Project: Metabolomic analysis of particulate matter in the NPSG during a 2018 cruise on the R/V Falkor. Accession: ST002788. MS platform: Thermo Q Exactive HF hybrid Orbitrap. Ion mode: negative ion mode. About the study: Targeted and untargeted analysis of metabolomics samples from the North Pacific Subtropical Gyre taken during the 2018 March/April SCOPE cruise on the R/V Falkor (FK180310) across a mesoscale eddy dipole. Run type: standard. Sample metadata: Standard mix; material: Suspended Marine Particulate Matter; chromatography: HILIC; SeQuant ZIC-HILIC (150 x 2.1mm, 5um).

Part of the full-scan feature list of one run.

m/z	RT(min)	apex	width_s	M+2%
140.965	7.43	1.4e6	4	-
61.017	7.43	1.1e6	7	-
60.967	7.43	8.0e5	8	-
80.011	7.43	7.6e5	5	-
106.040	7.48	6.3e6	8	-
132.056	7.48	1.1e6	9	-
60.983	7.48	1.1e6	12	-
145.051	7.48	7.6e5	8	-
60.983	7.54	1.0e6	5	-
132.983	7.57	1.5e6	28	-
60.983	7.63	9.0e5	15	-
60.983	7.73	9.9e5	13	-
116.071	7.81	8.0e5	13	-
60.983	7.89	9.8e5	15	-
106.040	7.92	6.8e6	6	-
83.024	7.92	1.7e6	8	-
109.040	7.92	1.6e6	9	-
132.056	7.92	1.5e6	5	-
145.051	7.92	9.8e5	4	-
91.029	7.92	8.9e5	10	-
60.983	8.17	1.0e6	14	-
90.970	8.25	1.1e6	86	-
106.040	8.29	4.7e6	5	-
83.024	8.29	1.2e6	10	-
145.051	8.29	8.4e5	4	-
90.970	8.40	1.2e6	19	-
293.115	8.41	4.6e6	14	-
135.944	8.47	1.2e6	69	-
60.983	8.47	9.6e5	9	-
180.066	8.52	1.3e6	14	-
106.040	8.55	7.8e6	4	-
83.024	8.55	1.8e6	4	-
109.040	8.55	1.6e6	4	-
145.051	8.55	1.2e6	4	-
132.056	8.55	1.1e6	5	-
91.029	8.55	1.1e6	5	-
187.108	8.58	3.0e6	13	-
94.979	8.62	2.1e6	153	-
130.040	8.64	7.7e5	5	-
135.944	8.79	1.2e6	14	-
60.983	8.79	9.3e5	14	-
61.001	8.87	7.9e5	7	-
60.983	9.00	9.6e5	13	-
135.944	9.03	1.4e6	9	-
61.000	9.08	1.1e6	32	-
60.967	9.23	7.8e5	6	-
61.017	9.24	8.4e5	8	-
60.983	9.29	1.2e6	19	-
132.056	9.32	1.6e6	11	-
91.029	9.32	1.1e6	12	-
383.115	9.36	2.5e6	14	6
135.029	9.36	2.2e6	12	-
109.040	9.42	1.9e6	10	-
145.051	9.42	9.0e5	10	-
106.040	9.44	6.9e6	11	-
83.024	9.44	1.7e6	7	-
135.944	9.48	1.5e6	47	-
145.051	9.51	1.3e6	4	-
61.001	9.57	1.1e6	43	-
60.983	9.57	9.9e5	6	-
90.970	9.60	1.9e6	63	-
403.556	9.68	1.0e6	23	-
61.017	9.69	8.1e5	6	-
60.983	9.83	9.6e5	9	-
132.056	9.84	9.3e5	10	-
106.040	9.86	5.1e6	5	-
60.983	9.87	1.1e6	13	-
90.970	9.90	2.0e6	13	-
60.983	9.90	8.0e5	5	-
134.981	10.01	8.4e5	18	-
60.983	10.10	1.1e6	13	-
106.040	10.14	6.3e6	9	-
132.056	10.14	1.6e6	4	-
109.040	10.14	1.3e6	10	-
83.024	10.14	1.1e6	10	-
91.029	10.14	1.1e6	4	-
145.051	10.14	9.3e5	6	-
154.061	10.14	8.3e5	17	-
205.071	10.23	1.5e6	105	-
134.981	10.23	9.1e5	20	-
60.983	10.34	1.0e6	11	-
135.944	10.40	1.7e6	43	-
288.120	10.44	2.3e6	15	-
134.981	10.50	9.5e5	8	-
61.017	10.50	7.8e5	5	-
60.983	10.53	9.3e5	13	-
83.024	10.55	1.8e6	5	-
109.040	10.55	1.4e6	7	-
173.045	10.56	1.1e6	20	-
133.984	10.59	9.1e5	454	-
132.056	10.69	9.0e5	10	-
106.040	10.70	5.2e6	6	-
91.029	10.70	8.1e5	6	-
145.051	10.70	7.7e5	5	-
341.109	10.72	2.6e6	14	4
60.983	10.79	1.1e6	8	-
90.970	10.84	2.5e6	69	-
61.001	10.84	1.1e6	57	-
134.981	10.85	1.1e6	25	-
135.944	10.87	1.8e6	64	-
60.983	10.99	9.6e5	15	-
76.990	11.09	1.6e6	227	-
132.983	11.11	3.5e6	277	-
60.983	11.23	1.0e6	22	-
188.056	11.24	4.4e6	11	-
94.979	11.24	1.8e6	37	-
83.024	11.27	1.3e6	9	-
134.981	11.32	9.9e5	262	-
306.077	11.32	9.4e5	18	-
106.040	11.35	5.3e6	9	-
75.993	11.35	1.5e6	237	-
109.040	11.35	1.5e6	9	-
145.051	11.35	8.7e5	12	-
60.983	11.42	1.0e6	8	-
74.993	11.51	1.1e7	832	-
61.017	11.51	8.1e5	9	-
353.060	11.62	1.0e6	20	-
60.983	11.66	1.2e6	7	-
135.944	11.71	1.8e6	53	-
156.029	11.77	1.1e6	11	-
94.979	11.81	1.4e6	15	-
137.940	11.81	7.6e5	225	-
267.048	11.83	1.0e6	17	-
140.965	11.87	3.1e6	4	-
100.984	11.87	2.2e6	4	-
76.990	11.87	1.8e6	577	-
337.906	11.87	1.0e6	7	-
80.011	11.87	1.0e6	7	-
172.976	11.87	7.9e5	5	-
75.993	11.89	1.4e6	579	-
61.017	11.94	7.6e5	14	-
60.983	11.95	9.4e5	16	-
147.029	11.97	8.4e5	54	-
132.056	11.98	1.1e6	17	-
145.051	11.98	9.4e5	10	-
117.018	12.01	1.6e6	9	10
106.040	12.03	6.6e6	13	-
94.979	12.06	1.2e6	34	-
190.974	12.07	8.3e5	637	-
60.983	12.16	1.0e6	21	-
145.013	12.19	1.6e6	12	-
83.024	12.24	1.7e6	7	-
145.051	12.24	1.2e6	4	-
60.983	12.24	1.0e6	21	-
136.051	12.24	8.0e5	4	-
132.056	12.30	2.0e6	9	-
61.001	12.45	9.1e5	10	-
106.040	12.48	6.6e6	5	-
83.024	12.48	2.2e6	4	-
109.040	12.48	2.2e6	5	-
91.029	12.48	1.1e6	5	-
68.013	12.48	7.7e5	4	-
90.970	12.49	2.9e6	150	-
60.983	12.49	1.0e6	11	-
60.983	12.71	1.1e6	7	-
61.001	12.80	8.9e5	18	-
133.013	12.83	3.3e6	14	-
60.983	12.89	9.6e5	15	-
132.983	12.98	2.8e6	16	-
60.983	13.10	1.1e6	20	-
289.116	13.19	1.2e6	13	-
130.040	13.19	7.6e5	9	-
132.056	13.27	1.2e6	5	-
60.983	13.28	1.0e6	25	-
132.983	13.33	3.0e6	121	-
106.040	13.37	6.5e6	4	-
91.029	13.37	1.2e6	4	-
145.051	13.37	7.8e5	5	-
83.024	13.48	1.4e6	6	-
96.959	13.54	1.4e6	5	-
61.017	13.60	8.1e5	10	-
109.040	13.68	1.7e6	25	-
83.024	13.68	1.5e6	6	-
91.029	13.68	1.1e6	20	-
145.051	13.68	1.0e6	24	-
61.001	13.74	1.2e6	69	-
65.013	13.77	7.7e5	14	-
60.983	13.84	9.7e5	11	-
90.970	13.90	2.6e6	106	-
136.051	13.93	7.8e5	13	-
96.959	13.98	4.1e6	40	-
60.983	14.07	8.1e5	5	-
60.983	14.19	9.8e5	8	-
173.008	14.40	6.4e6	14	-
129.018	14.40	2.3e6	14	-
85.028	14.40	9.8e5	16	-
106.040	14.43	8.8e6	9	-
132.056	14.43	1.9e6	5	-
145.051	14.43	1.2e6	5	-
118.040	14.43	1.0e6	4	-
105.045	14.43	9.5e5	5	-
120.056	14.43	9.2e5	4	-
130.040	14.43	7.7e5	4	-
121.051	14.43	7.7e5	5	-
60.983	14.53	1.0e6	15	-
60.983	14.77	9.7e5	6	-
60.983	14.88	9.5e5	4	-
60.983	14.95	1.0e6	13	-
106.040	15.03	7.1e6	10	-
109.040	15.03	2.7e6	9	-
